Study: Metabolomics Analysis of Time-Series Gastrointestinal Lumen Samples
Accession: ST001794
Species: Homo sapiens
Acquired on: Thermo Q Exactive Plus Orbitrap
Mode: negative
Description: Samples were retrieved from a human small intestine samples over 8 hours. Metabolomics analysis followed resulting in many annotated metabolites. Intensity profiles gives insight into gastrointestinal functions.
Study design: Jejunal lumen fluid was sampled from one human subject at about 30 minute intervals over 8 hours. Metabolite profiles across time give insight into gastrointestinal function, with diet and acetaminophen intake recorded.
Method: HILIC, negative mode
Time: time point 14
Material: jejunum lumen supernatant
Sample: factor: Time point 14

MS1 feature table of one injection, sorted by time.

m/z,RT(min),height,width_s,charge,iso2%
350.069,1.02,7.4e4,2,-,-
206.995,1.03,5.5e5,2,1,5
351.016,1.03,2.3e5,3,-,-
233.011,1.03,1.8e5,4,-,-
203.070,1.03,9.5e4,3,-,-
111.043,1.03,9.1e4,2,-,-
155.864,1.03,8.0e4,6,-,-
265.071,1.03,2.4e5,2,-,-
116.024,1.03,1.9e5,9,-,-
229.975,1.03,8.9e4,2,1,-
289.001,1.04,4.5e5,3,1,8
104.024,1.04,3.6e5,2,-,-
151.038,1.04,3.4e5,2,1,-
313.037,1.04,1.3e5,8,-,-
130.039,1.04,1.1e5,2,-,-
199.006,1.04,7.6e4,2,-,-
242.175,1.04,3.8e5,2,1,-
91.028,1.04,3.3e5,2,-,-
191.033,1.04,3.2e5,2,1,-
239.128,1.04,3.2e5,2,-,-
459.095,1.04,2.9e5,2,1,-
340.084,1.04,1.7e5,2,-,-
107.023,1.04,1.3e5,2,-,-
222.990,1.04,1.2e5,2,-,-
415.247,1.04,1.1e5,3,-,-
337.001,1.04,1.1e5,2,-,-
232.975,1.04,1.0e5,3,-,-
138.986,1.04,9.4e4,3,-,-
164.045,1.04,7.9e4,2,-,-
257.011,1.05,6.0e5,3,1,5
246.991,1.05,5.9e5,2,-,-
378.100,1.05,5.8e5,3,1,3
187.940,1.05,4.2e5,4,-,-
583.254,1.05,3.2e5,2,1,-
303.017,1.05,2.7e5,3,1,-
281.247,1.05,2.7e5,2,1,-
299.022,1.05,2.5e5,4,1,-
230.012,1.05,2.1e5,5,-,-
331.048,1.05,1.8e5,2,-,-
278.012,1.05,1.8e5,2,-,-
160.934,1.05,1.7e5,6,-,-
165.018,1.05,1.7e5,3,-,-
96.958,1.05,1.5e5,14,-,-
336.017,1.05,1.4e5,2,-,-
265.147,1.05,1.4e5,3,-,-
283.263,1.05,1.4e5,2,-,-
232.930,1.05,1.3e5,4,1,-
275.022,1.05,1.3e5,5,-,-
239.059,1.05,1.2e5,2,-,-
240.980,1.05,1.1e5,2,-,-
364.996,1.05,1.0e5,2,-,-
585.270,1.05,9.4e4,2,1,-
268.027,1.05,8.8e4,2,-,-
342.027,1.05,8.8e4,2,-,-
191.018,1.05,7.8e4,3,-,-
325.037,1.06,4.9e5,2,1,-
269.011,1.06,4.8e5,2,1,-
191.055,1.06,4.8e5,3,1,7
116.927,1.06,4.6e5,6,-,-
132.866,1.06,4.5e5,11,-,-
356.116,1.06,4.0e5,2,-,-
377.068,1.06,3.1e5,2,-,-
274.986,1.06,2.9e5,2,-,-
101.932,1.06,2.7e5,9,-,-
329.032,1.06,2.5e5,2,1,-
241.016,1.06,2.3e5,3,1,-
221.901,1.06,1.9e5,4,-,-
355.157,1.06,1.5e5,2,-,-
121.039,1.06,1.3e5,2,-,-
324.217,1.06,1.3e5,2,-,-
254.012,1.06,1.2e5,4,-,-
165.054,1.06,1.2e5,2,-,-
381.027,1.06,1.2e5,3,-,-
221.044,1.06,1.1e5,3,-,-
401.289,1.06,1.1e5,2,-,-
339.198,1.06,9.4e4,2,-,-
251.055,1.06,9.2e4,3,-,-
255.232,1.06,9.2e4,2,-,-
301.037,1.06,9.1e4,3,-,-
175.038,1.06,8.8e4,2,-,-
311.022,1.06,8.7e4,8,-,-
223.132,1.06,7.8e4,1,-,-
457.043,1.07,4.5e5,2,1,-
389.245,1.07,1.3e5,1,-,-
300.017,1.07,1.3e5,2,-,-
223.060,1.07,9.6e4,2,-,-
319.048,1.07,9.5e4,2,-,-
297.242,1.07,8.8e4,2,-,-
355.011,1.07,8.1e4,3,-,-
367.211,1.07,7.7e4,2,-,-
277.001,1.08,2.9e5,2,-,-
66.008,1.08,1.1e5,2,-,-
321.209,1.08,8.6e4,2,-,-
144.922,1.08,5.3e5,6,-,-
228.980,1.09,2.9e5,2,-,-
263.022,1.09,2.4e5,2,-,-
227.001,1.09,2.3e5,2,-,-
293.211,1.09,1.2e5,4,-,-
135.969,1.09,1.2e5,2,-,-
345.108,1.09,1.0e5,2,-,-
197.806,1.09,9.1e4,4,-,-
307.193,1.09,9.1e4,2,-,-
401.089,1.09,8.3e4,2,-,-
293.178,1.10,3.5e5,2,1,-
126.903,1.10,1.9e5,2,-,-
423.074,1.10,1.6e5,2,1,-
317.032,1.10,1.2e5,2,-,-
258.991,1.11,4.8e5,2,1,-
211.096,1.11,4.2e5,2,-,-
239.091,1.11,2.9e5,2,-,-
215.996,1.11,2.6e5,4,-,-
289.038,1.11,1.8e5,3,-,-
379.011,1.11,1.8e5,2,-,-
349.094,1.11,1.4e5,2,-,-
136.039,1.11,1.1e5,2,-,-
376.113,1.11,7.9e4,2,-,-
269.011,1.11,3.0e5,3,-,-
254.996,1.11,2.8e5,2,-,-
136.075,1.11,2.8e5,2,1,-
242.012,1.11,2.5e5,3,-,-
134.893,1.11,2.4e5,18,-,-
150.054,1.11,2.1e5,3,-,-
202.073,1.11,2.0e5,2,-,-
392.108,1.11,1.9e5,2,1,-
369.027,1.11,1.9e5,2,1,-
331.012,1.11,1.7e5,2,1,-
287.103,1.11,1.5e5,2,-,-
243.113,1.11,1.2e5,2,-,-
237.039,1.11,1.1e5,3,-,-
285.123,1.11,1.1e5,2,-,-
229.097,1.11,9.8e4,2,-,-
279.162,1.11,9.5e4,2,-,-
195.028,1.11,9.0e4,3,-,-
153.018,1.12,4.0e5,2,-,-
68.013,1.12,3.5e5,2,-,-
197.059,1.12,2.9e5,2,-,-
295.226,1.12,1.3e5,5,1,-
297.242,1.12,1.1e5,2,1,-
159.055,1.12,8.1e4,3,-,-
222.936,1.13,5.8e5,2,-,-
289.001,1.13,4.7e5,2,1,-
138.018,1.13,3.1e5,2,-,-
209.044,1.13,2.6e5,2,1,-
183.028,1.13,2.2e5,2,-,-
109.039,1.13,1.7e5,3,-,-
151.038,1.13,1.3e5,2,-,-
291.086,1.13,8.6e4,5,-,-
309.172,1.13,8.4e4,3,-,-
95.023,1.14,1.2e5,1,-,-
122.034,1.14,8.6e4,2,-,-
287.835,1.15,3.6e5,2,-,-
65.013,1.15,3.1e5,12,-,-
182.873,1.15,9.5e4,3,-,-
106.039,1.15,9.4e4,3,-,-
200.880,1.15,9.1e4,2,-,-
144.044,1.15,3.9e5,2,-,-
138.939,1.15,3.6e5,2,-,-
158.899,1.15,3.2e5,2,-,-
155.905,1.15,1.4e5,2,-,-
229.860,1.15,1.2e5,2,-,-
262.986,1.15,8.9e4,3,-,-
201.875,1.15,7.4e4,2,-,-
261.006,1.16,6.0e5,2,1,4
274.986,1.16,2.8e5,2,-,-
465.302,1.16,2.6e5,2,1,-
246.007,1.17,4.4e5,2,1,-
242.996,1.17,2.8e5,2,-,-
331.048,1.17,2.7e5,2,1,-
341.032,1.17,1.0e5,3,-,-
277.996,1.17,7.4e4,2,-,-
287.022,1.18,3.1e5,2,1,-
311.222,1.18,2.8e5,3,1,-
155.872,1.18,2.7e5,3,-,-
303.017,1.18,2.1e5,2,-,-
305.032,1.18,1.9e5,2,-,-
157.870,1.18,1.5e5,3,-,-
299.022,1.18,1.5e5,3,-,-
230.012,1.18,1.1e5,2,-,-
168.040,1.18,8.1e4,2,-,-
155.070,1.18,7.6e4,2,-,-
293.175,1.19,3.9e5,2,1,-
171.101,1.19,3.0e5,3,1,-
190.964,1.19,2.3e5,2,-,-
135.043,1.19,1.8e5,2,-,-
495.058,1.19,8.0e4,3,1,-
213.039,1.19,7.8e4,2,-,-
385.021,1.19,1.7e5,3,1,-
237.039,1.19,1.2e5,4,-,-
153.867,1.19,1.2e5,8,-,-
191.033,1.19,1.0e5,3,-,-
311.022,1.19,8.7e4,8,1,-
79.258,1.19,8.5e4,2,-,-
374.991,1.19,8.4e4,2,-,-
245.011,1.20,2.1e5,2,-,-
202.016,1.20,1.8e5,2,-,-
197.044,1.20,1.2e5,3,-,-
140.984,1.20,9.5e4,11,-,-
283.108,1.20,8.9e4,2,-,-
325.037,1.21,3.4e5,3,1,-
211.096,1.21,3.0e5,2,1,-
